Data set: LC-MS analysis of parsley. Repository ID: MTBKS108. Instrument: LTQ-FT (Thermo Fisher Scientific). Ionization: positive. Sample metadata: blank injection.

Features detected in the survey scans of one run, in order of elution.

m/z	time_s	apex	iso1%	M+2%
480.4262	5516	1.5e3	-	-
327.2681	5519	1.3e3	-	-
472.2590	5519	1.1e3	-	-
690.6020	5522	1.7e3	-	-
527.8520	5522	1.4e3	-	-
295.2278	5525	1.3e3	-	-
736.6382	5525	1.0e3	-	-
281.2484	5528	2.9e3	-	-
429.3429	5528	1.2e3	-	-
441.9956	5528	1.1e3	-	-
409.2572	5531	1.2e3	-	-
589.2950	5534	1.4e3	-	-
552.5031	5537	2.7e3	-	-
581.5753	5537	2.6e3	-	-
613.8831	5540	3.1e3	-	-
649.9925	5540	2.4e3	-	-
526.1873	5540	2.2e3	-	-
1381.1808	5540	1.7e3	-	-
788.6149	5540	1.5e3	44	-
789.2741	5540	1.5e3	-	-
502.2705	5540	1.5e3	-	-
445.1220	5540	1.5e3	-	-
381.0375	5540	1.2e3	-	-
527.2071	5540	1.1e3	-	-
385.1666	5540	1.0e3	-	-
643.5753	5542	1.5e3	-	-
342.2553	5545	1.3e3	-	-
355.3233	5548	3.0e3	-	-
426.3598	5548	1.7e3	-	-
613.8942	5551	2.9e3	-	-
581.5842	5551	2.7e3	-	-
690.6250	5551	2.5e3	-	-
650.0022	5551	2.2e3	-	-
502.2803	5551	1.6e3	-	-
442.0076	5551	1.5e3	-	-
409.2667	5551	1.4e3	-	-
642.5785	5551	1.2e3	-	-
440.2692	5554	3.0e3	-	-
645.5868	5554	2.4e3	-	-
793.2512	5554	1.0e3	-	-
450.2720	5554	9.9e2	-	-
690.5976	5557	2.3e3	-	-
481.2335	5557	2.1e3	-	-
673.4852	5557	1.7e3	-	-
300.2906	5557	1.7e3	-	-
526.2014	5560	2.1e3	-	-
323.2414	5560	2.0e3	-	-
344.2711	5560	1.2e3	-	-
429.3419	5560	1.1e3	-	-
1343.8670	5560	1.1e3	-	-
690.6312	5563	2.1e3	-	-
413.2348	5563	1.9e3	-	-
650.0068	5563	1.8e3	-	-
480.4500	5563	1.5e3	-	-
384.2946	5565	2.7e3	22	-
480.4415	5565	1.8e3	-	-
780.2328	5565	1.2e3	-	-
355.3234	5568	3.3e3	-	-
743.4885	5568	1.5e3	-	-
484.2571	5568	1.4e3	-	-
427.2934	5568	1.1e3	-	-
667.5878	5568	1.0e3	-	-
284.2675	5568	9.9e2	-	-
526.1785	5571	2.4e3	-	-
649.9813	5571	2.3e3	-	-
792.2511	5571	2.2e3	-	-
342.2550	5571	1.3e3	-	-
1348.9036	5571	1.2e3	-	-
854.5893	5571	1.0e3	-	-
467.2300	5571	9.8e2	-	-
409.2823	5574	9.9e2	-	-
643.5757	5577	1.8e3	-	-
1381.1528	5580	1.5e3	-	-
445.1222	5580	1.5e3	-	-
441.9904	5580	1.4e3	-	-
1104.9352	5580	1.4e3	-	-
690.6159	5583	2.6e3	-	-
649.9937	5583	2.2e3	-	-
502.2728	5583	1.4e3	-	-
381.0361	5583	1.4e3	-	-
370.3331	5583	1.0e3	-	-
480.4273	5586	2.1e3	-	-
409.2527	5586	1.5e3	-	-
355.3233	5589	2.8e3	-	-
526.1871	5589	2.2e3	-	-
643.5736	5589	1.5e3	-	-
381.0294	5589	1.4e3	-	-
342.2551	5589	1.3e3	-	-
429.3427	5589	1.3e3	-	-
613.8719	5591	3.0e3	-	-
281.2485	5591	3.0e3	19	-
880.5988	5591	1.7e3	-	-
273.0919	5591	1.6e3	-	-
313.2385	5591	1.2e3	-	-
604.5417	5597	1.2e3	-	-
613.8648	5600	2.7e3	-	-
581.5606	5600	2.6e3	-	-
552.4807	5600	2.4e3	-	-
526.1726	5600	2.2e3	-	-
649.9727	5600	2.1e3	-	-
454.2853	5600	1.8e3	-	-
480.4207	5600	1.7e3	-	-
736.6306	5600	1.5e3	-	-
313.2287	5600	1.5e3	-	-
409.2462	5600	1.5e3	-	-
502.2564	5600	1.3e3	-	-
690.5967	5603	2.4e3	-	-
666.5830	5603	1.6e3	-	-
355.3233	5606	2.6e3	-	-
429.3428	5606	1.5e3	-	-
502.2655	5606	1.3e3	-	-
810.5635	5606	1.3e3	44	-
783.5421	5606	1.2e3	-	-
744.5898	5606	1.2e3	-	-
613.8528	5606	1.0e3	-	-
642.5790	5606	9.7e2	-	-
368.4267	5609	2.3e3	-	-
552.4899	5609	2.3e3	-	-
480.4375	5612	1.5e3	-	-
319.2256	5612	1.1e3	-	-
965.8310	5612	9.7e2	-	-
646.5905	5614	1.2e3	-	-
502.2881	5614	1.2e3	-	-
564.8845	5617	2.4e3	-	-
354.3379	5617	1.9e3	-	-
472.2596	5617	1.4e3	-	-
766.5363	5617	1.4e3	56	-
570.4244	5620	1.5e3	-	-
1353.9780	5620	1.3e3	-	-
1348.9035	5620	1.2e3	-	-
938.8759	5623	1.5e3	-	-
536.2757	5629	1.2e3	-	-
690.6144	5632	2.8e3	-	-
526.1870	5632	2.7e3	-	-
519.1415	5632	1.0e3	-	-
581.5737	5634	2.9e3	-	-
552.4962	5634	2.9e3	-	-
649.9914	5634	2.5e3	-	-
480.4335	5634	2.0e3	-	-
502.2705	5634	1.9e3	-	-
736.6518	5634	1.7e3	-	-
409.2595	5634	1.5e3	-	-
441.9985	5634	1.5e3	-	-
517.3435	5634	9.8e2	-	-
422.2951	5637	1.9e3	-	-
409.2666	5640	1.7e3	-	-
526.3975	5640	1.3e3	-	-
505.4486	5640	1.2e3	-	-
613.8922	5643	3.2e3	-	-
690.6275	5643	2.9e3	-	-
552.5049	5643	2.7e3	-	-
526.1964	5643	2.7e3	-	-
480.4409	5643	2.0e3	-	-
1381.1938	5643	1.7e3	-	-
789.2828	5643	1.6e3	-	-
381.0420	5643	1.4e3	-	-
518.5686	5646	1.8e3	-	-
920.8211	5646	1.2e3	-	-
722.5094	5652	3.2e3	28	-
671.5502	5652	1.9e3	-	-
429.3429	5652	1.3e3	-	-
667.5882	5652	1.1e3	-	-
642.5789	5652	1.1e3	-	-
190.0504	5654	1.7e3	-	-
342.2552	5654	1.6e3	-	-
1104.9737	5654	1.5e3	-	-
442.0071	5654	1.4e3	-	-
415.3077	5654	1.1e3	-	-
849.9924	5654	1.0e3	-	-
279.1601	5657	1.4e3	-	-
355.3234	5660	2.6e3	-	-
502.2854	5660	1.8e3	-	-
517.9642	5660	1.0e3	-	-
920.8346	5660	1.0e3	-	-
613.8968	5663	3.2e3	-	-
552.5113	5663	2.7e3	-	-
526.2024	5663	2.4e3	-	-
523.8577	5663	1.8e3	-	-
678.4852	5663	1.7e3	31	-
409.2706	5663	1.5e3	-	-
442.0124	5663	1.4e3	-	-
381.0454	5663	1.4e3	-	-
512.2751	5663	1.3e3	-	-
444.3010	5663	1.1e3	-	-
643.5756	5666	1.8e3	50	-
650.0233	5666	1.8e3	-	-
526.2157	5666	1.6e3	-	-
581.6082	5666	1.5e3	-	-
409.2823	5666	1.2e3	-	-
700.5620	5666	1.0e3	-	-
613.9122	5668	2.2e3	-	-
669.6100	5674	1.1e3	-	-
654.5424	5677	2.3e3	-	-
342.2552	5677	1.5e3	-	-
953.8496	5677	9.8e2	-	-
486.2124	5680	3.0e3	-	-
381.2448	5680	2.8e3	-	-
308.2959	5680	2.7e3	18	-
764.5491	5680	1.7e3	41	-
527.8524	5680	1.7e3	-	-
